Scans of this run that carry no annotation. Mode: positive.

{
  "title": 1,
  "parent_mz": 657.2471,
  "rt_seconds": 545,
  "peaks": [[149.0574,161],[175.0819,158],[195.0895,161],[217.0914,175],[219.0635,148],[222.1228,244],[225.1249,155],[229.1508,165],[247.1668,148],[305.1344,151],[315.0591,161],[321.1571,175],[375.1077,161],[389.1984,151],[411.3123,172],[432.2679,151],[453.3269,223],[491.4307,165],[493.7629,155],[529.3168,165],[607.4387,155],[614.4385,151],[629.4120,185],[636.4332,213],[654.3079,282],[654.4408,234],[655.4520,1000],[655.5410,158]]
}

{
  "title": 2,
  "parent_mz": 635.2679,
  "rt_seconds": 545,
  "peaks": [[131.0901,100],[445.2068,111],[446.2099,100],[447.2189,121],[471.0392,103],[474.2094,118],[475.2135,216],[476.2102,101],[487.2070,243],[501.2192,171],[515.2405,110],[519.2039,135],[531.2435,161],[547.2698,273],[548.2637,256],[549.2679,111],[575.2640,1000],[575.3348,105],[576.2658,481],[577.2815,206],[607.2969,191],[608.2483,138],[608.2952,118],[632.4514,141],[633.3466,103],[633.3834,103],[633.4171,121],[633.4982,110]]
}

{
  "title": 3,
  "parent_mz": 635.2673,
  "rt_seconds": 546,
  "peaks": [[158.9590,88],[430.9142,76],[445.2018,94],[447.2184,106],[459.2177,79],[474.2046,64],[475.2113,100],[476.2216,142],[487.2103,100],[488.2202,61],[489.2216,66],[498.8944,65],[501.2247,89],[519.2382,81],[547.2708,233],[548.2768,103],[549.2739,70],[575.2640,1000],[576.2691,430],[577.2707,110],[578.2933,62],[603.2570,117],[607.2806,140],[608.2911,71],[631.4390,92],[632.4441,76],[633.4089,104],[633.4827,69]]
}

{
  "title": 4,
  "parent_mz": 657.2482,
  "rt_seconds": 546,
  "peaks": [[146.0621,114],[147.0813,120],[152.0757,114],[163.1449,114],[173.0495,139],[193.0847,120],[207.0613,155],[216.1394,120],[282.2199,139],[319.0491,144],[339.2078,117],[343.3992,133],[353.2082,174],[353.2364,125],[363.1249,128],[370.1632,149],[454.9936,120],[472.3227,125],[485.3479,114],[518.3983,147],[523.3722,364],[566.2296,128],[637.4599,266],[653.4415,432],[654.4266,120],[655.3810,174],[655.4524,1000],[655.5458,130]]
}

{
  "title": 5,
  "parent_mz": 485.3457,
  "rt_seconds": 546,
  "peaks": [[151.0736,823],[162.0638,806],[191.0733,887],[197.1399,613],[216.9272,629],[263.2101,710],[273.2388,693],[282.9894,758],[303.9431,661],[307.1749,677],[317.0863,758],[318.2569,983],[319.1557,661],[341.1974,710],[350.2000,1000],[353.2942,629],[409.2378,613],[415.1937,613],[425.2909,661],[428.0081,629],[429.2689,693],[438.2715,613],[443.3010,677],[482.2577,871],[482.2992,887],[483.3244,661],[483.3665,887],[483.5654,710]]
}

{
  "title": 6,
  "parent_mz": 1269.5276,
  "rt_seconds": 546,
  "peaks": [[635.2872,1000],[636.2890,452],[637.2920,129]]
}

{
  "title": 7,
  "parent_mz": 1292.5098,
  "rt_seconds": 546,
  "peaks": [[226.9567,45],[655.4430,49],[656.4685,44],[657.2678,1000],[658.2694,617],[659.2745,185]]
}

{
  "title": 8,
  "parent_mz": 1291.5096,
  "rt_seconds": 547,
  "peaks": [[123.1190,43],[157.1036,44],[181.0489,44],[196.9862,52],[226.9460,47],[261.1445,62],[282.1530,46],[299.0981,47],[301.2186,46],[303.2321,44],[533.3029,45],[561.4141,49],[616.4329,46],[653.4296,78],[655.4426,62],[656.3052,49],[657.2672,1000],[658.2679,569],[658.7803,46],[659.2750,159],[659.3580,49],[661.4269,81],[665.3553,45],[674.4365,50],[689.4245,54],[743.4674,48],[787.8368,57],[1129.6866,45]]
}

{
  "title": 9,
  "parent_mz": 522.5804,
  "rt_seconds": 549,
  "peaks": [[135.1170,529],[147.0810,506],[177.1151,506],[213.1122,621],[221.0587,494],[239.0921,529],[249.2607,494],[257.1426,552],[262.2354,540],[303.2711,701],[309.1692,563],[313.2734,655],[355.0913,678],[385.2969,483],[427.0979,494],[435.3259,483],[442.3214,609],[446.2268,563],[455.2687,621],[455.3312,494],[485.2988,540],[485.3602,609],[485.7724,540],[503.3065,529],[519.3729,816],[520.3381,552],[520.3757,689],[520.4133,1000]]
}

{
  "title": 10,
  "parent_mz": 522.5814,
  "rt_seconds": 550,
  "peaks": [[133.0980,622],[184.8845,433],[185.0496,522],[198.1353,567],[211.0547,422],[211.2079,489],[241.0406,422],[249.1819,533],[269.1707,511],[273.2578,478],[277.0972,422],[297.2175,422],[303.2625,789],[304.2702,411],[327.2334,433],[339.1812,444],[363.2073,500],[393.7649,611],[415.3831,500],[435.2674,467],[463.2907,556],[479.3376,433],[481.2951,455],[488.4952,422],[490.3091,478],[503.3015,678],[519.3677,455],[519.4024,1000]]
}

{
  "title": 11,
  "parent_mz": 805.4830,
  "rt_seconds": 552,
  "peaks": [[325.1796,312],[375.1920,290],[375.2845,344],[385.1859,360],[399.3337,333],[401.1288,349],[426.3171,301],[493.2724,505],[494.2776,468],[495.2935,366],[496.2285,323],[497.2329,349],[509.2434,285],[553.2901,301],[565.3003,618],[579.3110,355],[609.3505,909],[621.3640,371],[676.4065,285],[717.4237,1000],[718.4217,500],[719.5151,333],[757.8506,285],[787.5047,349],[788.4977,559],[802.4507,575],[802.5523,344],[803.5223,403]]
}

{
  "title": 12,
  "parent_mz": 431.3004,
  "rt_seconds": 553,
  "peaks": [[123.0816,204],[147.0862,234],[158.9626,204],[167.1063,166],[195.1416,185],[197.1372,227],[221.2428,219],[226.9513,1000],[227.0798,181],[227.9540,223],[252.8783,174],[260.9357,170],[268.2094,170],[315.3136,170],[323.2399,166],[337.2609,189],[361.1785,166],[373.2907,204],[385.1910,189],[390.2878,174],[397.2334,189],[397.3365,170],[413.2417,200],[415.2599,517],[428.8282,215],[429.2445,174],[429.3178,475],[429.3725,351]]
}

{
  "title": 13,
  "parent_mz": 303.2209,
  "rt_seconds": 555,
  "peaks": [[165.0673,241],[175.1083,241],[191.1422,267],[199.1626,187],[217.9574,262],[240.1401,278],[256.7413,193],[258.1975,198],[269.2239,241],[285.1834,225],[301.0841,214],[301.1244,1000],[301.1488,556],[301.2042,412]]
}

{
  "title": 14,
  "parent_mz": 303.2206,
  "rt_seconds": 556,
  "peaks": [[93.0675,90],[143.0828,180],[157.1160,121],[184.8795,90],[189.9964,111],[200.0763,111],[213.2379,100],[229.0753,111],[237.2465,95],[240.1028,105],[250.0504,105],[258.1620,129],[265.1832,90],[274.1408,93],[281.1743,95],[283.1132,95],[283.2606,154],[284.1690,116],[296.1933,100],[297.0605,93],[298.6920,131],[300.3066,116],[301.0838,144],[301.1270,1000],[301.2978,111]]
}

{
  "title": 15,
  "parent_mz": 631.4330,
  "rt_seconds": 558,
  "peaks": [[129.0699,107],[133.0639,102],[158.9642,178],[159.1156,125],[217.0738,109],[226.9521,148],[259.1334,123],[291.1222,121],[294.0941,102],[353.1970,98],[359.2217,102],[430.9174,102],[447.2157,156],[473.2098,160],[474.1976,174],[475.2084,242],[483.3157,107],[488.2136,115],[501.2244,141],[507.2307,107],[547.2618,211],[548.2599,100],[575.2650,1000],[576.2576,187],[576.3113,156],[607.2877,109],[612.4126,104],[629.4323,324]]
}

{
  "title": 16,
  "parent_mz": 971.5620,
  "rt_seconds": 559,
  "peaks": [[149.1010,187],[347.0992,334],[363.0895,463],[364.1076,170],[425.2825,190],[429.2769,170],[464.1559,190],[477.1561,253],[482.3140,170],[533.2206,300],[535.1616,277],[657.2825,187],[659.3610,477],[660.3571,197],[662.3638,200],[679.4408,240],[731.3819,783],[732.3914,334],[745.3975,467],[759.4054,190],[842.4956,357],[874.4856,313],[883.5009,1000],[884.4987,560],[885.5075,250],[953.5872,217],[954.5902,177],[968.6419,287]]
}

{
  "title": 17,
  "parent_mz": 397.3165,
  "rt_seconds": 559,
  "peaks": [[143.0826,862],[145.0056,793],[146.1005,672],[150.0990,965],[157.0986,776],[161.0468,724],[183.1086,845],[184.1253,741],[187.1432,1000],[209.1311,1000],[211.1414,811],[212.2451,793],[231.2189,655],[236.1565,845],[249.0380,793],[269.8869,845],[271.1504,672],[279.2055,724],[297.2217,655],[307.2550,776],[314.1727,759],[355.3957,776],[377.3291,690],[380.3018,707],[380.3561,741],[394.2117,776],[395.1841,707],[395.2212,690]]
}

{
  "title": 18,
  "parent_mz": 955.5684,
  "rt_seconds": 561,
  "peaks": [[145.0967,305],[224.0934,299],[243.0352,286],[256.1068,279],[263.1196,364],[268.9331,292],[321.1426,279],[326.0041,279],[337.3043,305],[402.1306,338],[431.2461,325],[447.3085,292],[469.3600,299],[499.1324,305],[503.3697,292],[518.4116,292],[613.2448,273],[656.3560,305],[659.3583,1000],[660.3594,325],[661.3826,279],[673.2791,487],[676.3655,344],[680.2581,292],[687.5392,279],[702.8560,318],[705.5599,338],[744.5528,325]]
}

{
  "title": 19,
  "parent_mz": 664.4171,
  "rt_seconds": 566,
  "peaks": [[45.0547,278],[161.0559,432],[163.1523,426],[175.0711,302],[177.0887,337],[177.1110,284],[244.1252,586],[263.1743,308],[274.1735,296],[277.0910,308],[309.1288,450],[355.1666,284],[384.1027,278],[439.3174,314],[494.1425,331],[500.3153,308],[523.2983,290],[539.8346,320],[549.7659,302],[580.9949,367],[596.3836,278],[632.3802,325],[661.3070,609],[661.3688,325],[661.4243,603],[661.9550,1000],[662.3498,384],[662.4526,929]]
}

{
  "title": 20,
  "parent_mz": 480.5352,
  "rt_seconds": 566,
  "peaks": [[107.0953,703],[143.0803,621],[145.0606,608],[183.0654,473],[205.1182,486],[223.1380,784],[228.2715,500],[247.1413,514],[256.2977,500],[257.1619,621],[288.9188,514],[321.2101,500],[323.3287,486],[325.1240,568],[331.1407,527],[335.2275,486],[341.2520,540],[357.2173,649],[371.2586,527],[401.3282,581],[407.3071,514],[419.3560,649],[427.3614,486],[439.3024,554],[441.2975,1000],[464.3758,703],[465.3770,527],[473.8068,851]]
}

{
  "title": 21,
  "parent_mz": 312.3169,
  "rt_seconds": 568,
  "peaks": [[95.0827,607],[139.9836,476],[157.1036,667],[170.9874,571],[172.1161,547],[189.0867,571],[191.1888,667],[226.9537,726],[242.1084,476],[243.9389,523],[249.0161,464],[260.1580,500],[261.8267,738],[265.1314,547],[265.1768,678],[268.0650,452],[270.2140,560],[277.9234,547],[278.1922,488],[293.1732,547],[293.2448,476],[295.2282,583],[297.1565,547],[301.2151,536],[310.1359,500],[310.1501,452],[310.2217,631],[310.3080,1000]]
}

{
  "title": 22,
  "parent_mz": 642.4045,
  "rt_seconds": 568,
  "peaks": [[150.1283,226],[152.1075,241],[159.0749,251],[171.1046,231],[175.1081,246],[185.1394,287],[250.1290,236],[265.1703,272],[309.0787,221],[313.2763,282],[314.7445,215],[345.1679,226],[369.1513,349],[430.3498,226],[451.2992,272],[459.2730,231],[521.3613,256],[530.3929,236],[531.3880,292],[577.3555,267],[623.4698,241],[631.4203,236],[631.9506,251],[639.4095,1000],[639.6522,221],[639.9466,267],[640.2777,231],[640.4174,872]]
}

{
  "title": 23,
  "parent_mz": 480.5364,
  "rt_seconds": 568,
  "peaks": [[127.0699,666],[135.0871,967],[141.0665,750],[165.9684,683],[168.0723,917],[191.1020,817],[201.1136,683],[212.1263,784],[215.0698,666],[232.1398,767],[252.9413,633],[270.3187,784],[273.1828,700],[294.1930,917],[295.2282,633],[307.1259,700],[309.1697,683],[315.2213,683],[397.2805,817],[402.0748,834],[408.3404,650],[434.9529,800],[437.2804,633],[440.3320,700],[441.3223,633],[442.3598,666],[478.2405,633],[478.2896,1000]]
}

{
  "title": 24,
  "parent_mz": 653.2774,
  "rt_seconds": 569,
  "peaks": [[421.2383,428],[422.2467,951],[451.2050,444],[452.2186,404],[465.2289,759],[466.2256,384],[467.2430,384],[476.2237,453],[476.2582,374],[502.2429,444],[503.2420,562],[504.2473,680],[507.2833,399],[521.2932,822],[522.2960,650],[523.3052,369],[549.2826,887],[550.2989,389],[551.2734,389],[565.2773,517],[566.2856,1000],[567.2947,365],[575.2643,552],[593.2783,497],[620.3967,547],[635.2960,966],[651.4167,434],[651.4658,434]]
}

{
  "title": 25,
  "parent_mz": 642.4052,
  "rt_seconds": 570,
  "peaks": [[135.0803,243],[158.1056,314],[158.9651,276],[195.1054,292],[209.0853,265],[243.1347,265],[259.1302,508],[293.1565,308],[309.2050,281],[314.1942,270],[322.2423,270],[336.7786,281],[359.2030,411],[397.2055,254],[407.2476,249],[449.4371,265],[458.2173,265],[459.2932,249],[481.2836,287],[503.3747,276],[521.4163,324],[596.2632,254],[631.4359,297],[632.4515,249],[639.4130,1000],[639.9351,465],[640.4034,584],[640.4476,535]]
}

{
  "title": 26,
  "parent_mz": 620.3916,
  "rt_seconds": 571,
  "peaks": [[149.0623,402],[205.1015,383],[236.1537,421],[255.1970,402],[261.1736,533],[290.1554,411],[302.2247,486],[341.2674,383],[343.2072,477],[353.2869,402],[357.2519,411],[371.8002,411],[374.2294,579],[377.2143,393],[481.2732,496],[488.7829,467],[527.3682,421],[546.3099,393],[576.0560,393],[582.7963,421],[606.4631,402],[609.4073,1000],[609.9135,430],[617.2885,486],[617.3848,645],[617.4473,804],[618.3074,393],[618.3585,449]]
}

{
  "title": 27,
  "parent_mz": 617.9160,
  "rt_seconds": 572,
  "peaks": [[144.0726,645],[157.1012,658],[166.0891,789],[176.0339,605],[198.1164,631],[204.1535,605],[221.1303,579],[221.9152,671],[239.1758,566],[263.1941,723],[265.1770,684],[275.1272,710],[313.2777,710],[317.1680,592],[355.2010,723],[365.2025,645],[395.1852,645],[426.2603,631],[428.2348,592],[473.3486,579],[483.7842,684],[548.8621,684],[570.4287,723],[584.8785,592],[598.4423,921],[610.4338,618],[614.3466,1000],[615.9590,605]]
}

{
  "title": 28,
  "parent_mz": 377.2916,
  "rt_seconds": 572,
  "peaks": [[135.0108,675],[142.0752,463],[143.0924,563],[149.0194,575],[151.0931,613],[163.0711,550],[165.1362,488],[167.0855,513],[177.1603,463],[183.1167,438],[223.1649,563],[242.8987,525],[265.1378,663],[295.1393,538],[309.0962,463],[310.0311,500],[330.1169,475],[333.1541,525],[338.2626,513],[357.0597,713],[364.1494,713],[375.0418,550],[375.1266,1000],[375.2515,863],[375.2962,488]]
}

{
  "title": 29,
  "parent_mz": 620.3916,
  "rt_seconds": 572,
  "peaks": [[156.1397,385],[202.1648,410],[210.1166,385],[219.1193,462],[245.9322,368],[248.0622,479],[262.1456,385],[280.1075,402],[336.2598,368],[341.2450,419],[363.2916,368],[374.0751,376],[408.7426,436],[427.2918,428],[442.3221,385],[482.2747,376],[513.4089,419],[552.9861,419],[575.3583,376],[600.4053,385],[609.4265,479],[609.9341,436],[610.4832,470],[616.3981,368],[617.3817,581],[617.4556,658],[617.9420,804],[618.4326,1000]]
}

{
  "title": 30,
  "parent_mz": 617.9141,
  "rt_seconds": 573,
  "peaks": [[136.0813,676],[174.0274,603],[194.9996,618],[226.9506,706],[229.1325,618],[235.1026,706],[235.1270,794],[282.1931,721],[291.2001,662],[313.2809,721],[328.1204,780],[341.2156,735],[362.1829,765],[389.2256,662],[403.2529,706],[451.3245,632],[528.3552,706],[529.2980,647],[543.3875,706],[549.1972,647],[561.3243,618],[599.4109,676],[609.9178,868],[610.9208,647],[611.4030,780],[615.3443,618],[615.4135,1000],[615.5041,647]]
}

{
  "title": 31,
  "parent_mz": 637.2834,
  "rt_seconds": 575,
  "peaks": [[362.9267,120],[407.2220,104],[421.2376,120],[422.2431,98],[459.2201,87],[473.2357,172],[476.2200,84],[477.2281,113],[485.2321,169],[486.2103,132],[499.2086,169],[503.2423,166],[504.2432,84],[517.2277,102],[531.2670,127],[549.2853,365],[550.2843,108],[559.2677,1000],[560.2727,611],[577.2708,83],[578.2902,98],[587.2635,417],[588.2637,195],[606.2953,152],[619.2919,562],[620.2955,165],[634.4782,127],[635.4182,83]]
}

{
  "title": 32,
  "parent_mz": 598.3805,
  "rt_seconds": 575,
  "peaks": [[121.0630,182],[144.0726,189],[149.0963,182],[163.0714,303],[165.0877,170],[167.1886,178],[188.1084,227],[233.0931,174],[238.1488,189],[281.2680,174],[285.1228,201],[303.1631,167],[325.2359,178],[336.2651,193],[407.6975,182],[445.3664,167],[472.3056,208],[501.7373,182],[505.2965,182],[524.3925,170],[528.9140,167],[587.4128,386],[587.9103,170],[588.3925,178],[595.3838,1000],[595.9157,352],[596.3787,541],[596.4159,436]]
}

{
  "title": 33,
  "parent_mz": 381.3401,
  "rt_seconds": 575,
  "peaks": [[91.0530,433],[103.0543,589],[105.0703,578],[117.0696,589],[121.0943,456],[123.0926,556],[131.0834,456],[145.1032,978],[147.1159,822],[156.1398,478],[157.1021,545],[158.1028,478],[159.1158,1000],[159.1483,456],[165.1644,500],[171.1151,644],[173.1324,900],[175.8966,578],[177.1658,533],[197.0198,578],[200.8542,567],[211.1450,456],[242.1024,556],[243.9484,533],[244.2220,578],[261.2573,822],[273.2521,489],[335.8661,500]]
}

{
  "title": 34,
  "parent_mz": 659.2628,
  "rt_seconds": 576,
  "peaks": [[187.1162,346],[216.9302,321],[245.1248,346],[307.1192,358],[311.1046,346],[456.2257,321],[495.2854,455],[499.2218,455],[527.2020,358],[537.2272,449],[541.2375,321],[543.2922,327],[581.2100,352],[583.2620,642],[599.2599,746],[600.2676,1000],[601.2745,370],[609.2349,364],[615.3096,333],[619.2897,776],[620.2984,364],[627.2543,891],[628.2524,449],[641.2750,606],[642.2672,370],[657.3627,964],[657.4419,479],[657.4840,473]]
}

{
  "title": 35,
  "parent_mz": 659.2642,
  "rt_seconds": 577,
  "peaks": [[226.9539,153],[375.2124,181],[500.2132,277],[509.1900,225],[510.1756,143],[521.1948,252],[537.2224,397],[537.2724,156],[538.2360,392],[539.2093,241],[539.2441,228],[540.2221,228],[541.2255,400],[561.2795,167],[578.2794,170],[583.2702,356],[599.2630,753],[600.2680,1000],[601.2678,337],[609.2458,331],[610.2503,255],[615.2902,200],[627.2552,860],[628.2664,343],[641.2745,444],[642.2811,159],[657.2661,302],[657.4576,326]]
}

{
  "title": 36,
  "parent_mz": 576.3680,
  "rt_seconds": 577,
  "peaks": [[199.1823,368],[202.1339,392],[227.9594,376],[232.1328,392],[237.0598,456],[249.1514,384],[254.1426,664],[255.1760,408],[265.1576,368],[265.2192,384],[276.1548,416],[298.1594,360],[299.2153,504],[316.2437,432],[362.9469,424],[443.1475,400],[457.3146,464],[506.9621,448],[518.3171,408],[521.8618,368],[543.8753,408],[566.8931,400],[569.2933,384],[573.2890,376],[573.3697,624],[573.9050,1000],[573.9468,864],[574.5095,368]]
}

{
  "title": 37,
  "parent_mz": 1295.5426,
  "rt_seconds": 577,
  "peaks": [[659.2844,1000],[660.2854,332],[661.2864,110]]
}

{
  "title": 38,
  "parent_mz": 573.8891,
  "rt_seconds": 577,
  "peaks": [[191.1835,398],[201.1617,390],[226.9522,350],[260.8939,358],[265.1025,358],[280.2976,325],[289.1630,358],[293.1754,577],[298.1629,374],[319.1631,333],[341.3630,325],[377.2153,350],[403.3133,382],[422.2390,342],[429.2857,358],[439.7521,431],[455.3590,325],[495.3564,325],[529.4020,447],[553.4362,342],[554.3964,366],[556.6057,333],[565.4067,708],[565.9001,1000],[569.3044,342],[570.3562,342],[571.4268,333],[571.5225,366]]
}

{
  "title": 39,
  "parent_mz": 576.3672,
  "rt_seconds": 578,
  "peaks": [[133.0881,191],[161.0952,195],[173.0840,203],[200.1218,191],[249.1392,187],[254.1427,216],[276.1519,187],[281.1951,203],[295.1972,220],[298.1667,270],[305.1697,199],[319.1671,191],[320.6906,286],[321.1291,195],[362.9247,191],[364.2035,241],[439.2575,328],[443.2906,207],[447.3391,191],[541.3079,261],[553.4276,241],[565.3934,191],[565.8962,340],[567.9084,199],[573.4222,593],[573.9098,813],[574.4094,1000],[574.8062,249]]
}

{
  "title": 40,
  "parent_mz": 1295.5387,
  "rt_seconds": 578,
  "peaks": [[132.9976,68],[143.0475,60],[149.0650,60],[247.1297,58],[388.0457,67],[420.8994,59],[429.3482,54],[455.2662,53],[473.3147,58],[544.8512,54],[548.9748,55],[564.4184,64],[613.3992,60],[615.4612,54],[637.3002,78],[638.3044,94],[656.4750,54],[659.2872,1000],[660.2849,622],[661.2844,165],[662.2906,77],[662.3264,55],[733.3939,58],[750.5129,54],[850.5008,59],[938.7817,55],[1140.3029,54],[1292.3800,54]]
}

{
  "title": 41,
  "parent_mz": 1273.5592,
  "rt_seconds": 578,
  "peaks": [[174.0331,80],[226.9524,73],[268.2065,112],[328.0888,90],[367.3284,84],[433.2001,112],[542.2482,80],[611.2570,75],[619.2900,381],[620.2498,78],[635.4202,122],[637.3019,1000],[637.4330,146],[637.5276,82],[638.3047,880],[639.3094,146],[639.4094,108],[651.6093,78],[659.2857,245],[660.2829,90],[662.3060,86],[676.2844,82],[862.4814,92],[863.7267,77],[1224.3998,80],[1238.7874,92],[1251.5475,84],[1268.7855,82]]
}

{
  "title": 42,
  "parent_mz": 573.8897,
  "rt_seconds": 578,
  "peaks": [[134.0831,538],[139.1118,462],[159.1109,495],[163.1503,581],[185.1317,581],[193.9094,699],[223.1357,462],[226.9572,505],[242.1647,473],[261.1308,527],[277.2245,473],[293.1808,419],[307.1721,538],[314.2406,441],[355.7869,430],[358.2763,441],[373.2143,451],[410.2780,549],[421.2343,645],[424.8158,527],[477.9110,430],[507.3797,613],[509.9336,473],[525.2915,484],[565.4001,505],[566.3956,549],[569.3036,591],[571.4303,1000]]
}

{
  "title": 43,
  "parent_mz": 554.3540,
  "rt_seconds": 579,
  "peaks": [[166.0996,214],[177.1131,189],[179.0758,175],[243.1630,182],[249.1517,186],[255.1465,171],[258.0380,264],[276.0428,193],[276.1572,150],[287.1735,157],[301.0466,182],[303.1878,196],[305.1732,150],[328.1825,157],[371.1832,157],[395.2215,150],[430.9101,254],[467.1778,168],[513.2737,211],[513.3323,154],[519.0204,157],[543.3763,607],[544.4006,161],[551.3625,1000],[551.8229,157],[551.8968,286],[552.3555,589],[552.3869,636]]
}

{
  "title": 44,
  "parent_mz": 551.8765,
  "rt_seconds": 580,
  "peaks": [[144.0755,756],[156.1050,615],[175.0978,564],[177.1109,1000],[201.1561,603],[221.1392,667],[241.1590,539],[263.1554,577],[265.9619,526],[294.9448,731],[319.7073,641],[330.1716,577],[340.2058,577],[353.2646,551],[358.2721,641],[361.1520,551],[385.2120,577],[391.2508,551],[395.2289,628],[401.9356,654],[441.3270,693],[489.3816,551],[510.4904,667],[543.3754,898],[543.8830,756],[544.3848,872],[544.9035,628],[549.2493,577]]
}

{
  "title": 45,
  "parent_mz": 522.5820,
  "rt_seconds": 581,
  "peaks": [[147.1126,519],[182.8933,382],[221.1532,441],[231.0979,519],[243.1841,461],[244.0757,480],[254.1424,490],[269.3021,431],[270.3153,901],[277.1078,608],[335.2607,392],[360.2559,431],[388.2996,392],[397.3044,461],[407.1669,500],[437.2270,500],[470.3869,402],[480.4976,461],[481.3181,392],[488.2722,490],[490.2972,412],[502.4058,461],[518.3166,539],[519.3289,392],[519.3926,1000],[520.3177,598],[520.4169,490],[520.8407,549]]
}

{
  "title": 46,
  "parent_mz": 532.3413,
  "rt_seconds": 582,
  "peaks": [[133.0868,644],[166.0864,433],[177.0491,456],[183.0736,467],[188.1001,478],[225.1882,578],[243.1873,700],[261.1477,489],[265.9551,467],[277.1841,489],[319.2196,478],[341.2744,456],[393.2053,444],[395.2324,489],[415.3395,633],[422.7868,622],[459.2655,444],[463.2747,600],[485.1856,511],[493.3633,567],[496.6812,544],[503.3966,500],[521.7476,444],[526.3079,444],[529.3456,511],[530.3153,444],[530.3893,1000],[530.8101,678]]
}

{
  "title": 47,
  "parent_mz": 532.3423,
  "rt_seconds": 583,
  "peaks": [[107.0502,184],[122.0944,181],[133.0824,188],[166.0788,177],[177.1162,177],[184.2200,196],[226.9499,203],[254.1522,280],[261.1769,225],[329.2487,203],[331.2030,181],[380.2858,221],[395.1695,196],[395.2348,406],[395.7255,192],[405.2981,177],[429.3022,181],[456.3236,188],[465.2169,369],[465.2821,188],[514.4448,196],[521.8679,240],[522.3649,321],[529.3022,565],[529.3884,421],[529.8170,465],[529.8725,262],[530.3890,1000]]
}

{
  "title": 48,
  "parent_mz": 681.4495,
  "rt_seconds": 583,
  "peaks": [[109.0693,372],[147.1176,430],[191.1422,389],[236.1507,389],[245.1030,372],[247.1346,405],[287.2372,413],[291.1190,405],[309.1770,380],[320.1736,389],[325.2201,380],[326.0966,479],[329.2527,694],[334.8931,372],[351.1543,446],[385.0948,653],[401.2314,645],[444.1871,496],[532.3599,669],[547.3446,454],[607.4929,380],[613.3470,488],[620.4316,463],[621.4583,694],[621.5284,446],[678.4880,496],[679.3115,488],[679.4546,1000]]
}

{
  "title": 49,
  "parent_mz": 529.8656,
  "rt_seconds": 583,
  "peaks": [[109.1005,675],[158.9601,378],[166.0891,486],[176.1580,577],[177.1177,396],[185.1044,486],[188.1030,459],[191.1037,432],[203.0092,387],[210.1168,432],[215.0905,477],[221.1333,459],[231.0830,558],[255.9352,396],[271.2032,378],[290.1351,504],[325.2248,387],[363.1593,639],[395.7253,549],[457.2237,586],[458.3196,441],[495.2944,441],[501.3586,387],[521.3591,1000],[522.3802,468],[527.2798,531],[527.3888,549],[527.4323,495]]
}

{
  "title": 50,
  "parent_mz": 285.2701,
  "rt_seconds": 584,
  "peaks": [[117.0897,835],[125.1303,605],[139.1091,484],[140.1134,484],[145.1186,462],[149.1306,472],[154.1272,495],[159.1409,472],[164.1457,648],[165.1263,538],[167.1425,572],[173.1563,572],[177.1633,582],[179.1716,560],[187.1683,451],[201.1812,528],[213.1744,462],[215.2005,868],[229.2204,1000],[245.8697,505],[247.2234,451],[247.2484,451],[257.2329,462],[261.8852,451],[282.2806,440],[283.1527,615],[283.1899,978],[283.2712,505]]
}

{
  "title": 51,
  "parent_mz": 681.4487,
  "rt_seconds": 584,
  "peaks": [[177.0495,326],[207.0559,369],[291.1498,354],[295.1228,347],[362.9321,347],[378.9066,340],[383.2384,383],[385.1008,667],[402.2439,340],[423.3812,326],[465.2181,475],[498.9245,354],[529.3220,319],[532.3438,617],[547.3483,326],[555.3974,319],[558.4952,319],[560.2792,369],[587.2592,596],[613.3433,496],[614.3287,326],[619.4475,581],[621.4620,440],[635.7498,326],[678.4445,326],[679.3213,489],[679.3774,589],[679.4543,1000]]
}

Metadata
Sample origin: Cyanobacteria
Mass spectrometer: maXis
Preparation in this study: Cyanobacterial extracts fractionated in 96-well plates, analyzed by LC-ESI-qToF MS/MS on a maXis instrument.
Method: LC-ESI-qToF MS/MS, maXis
Dataset: Cyanobacteria
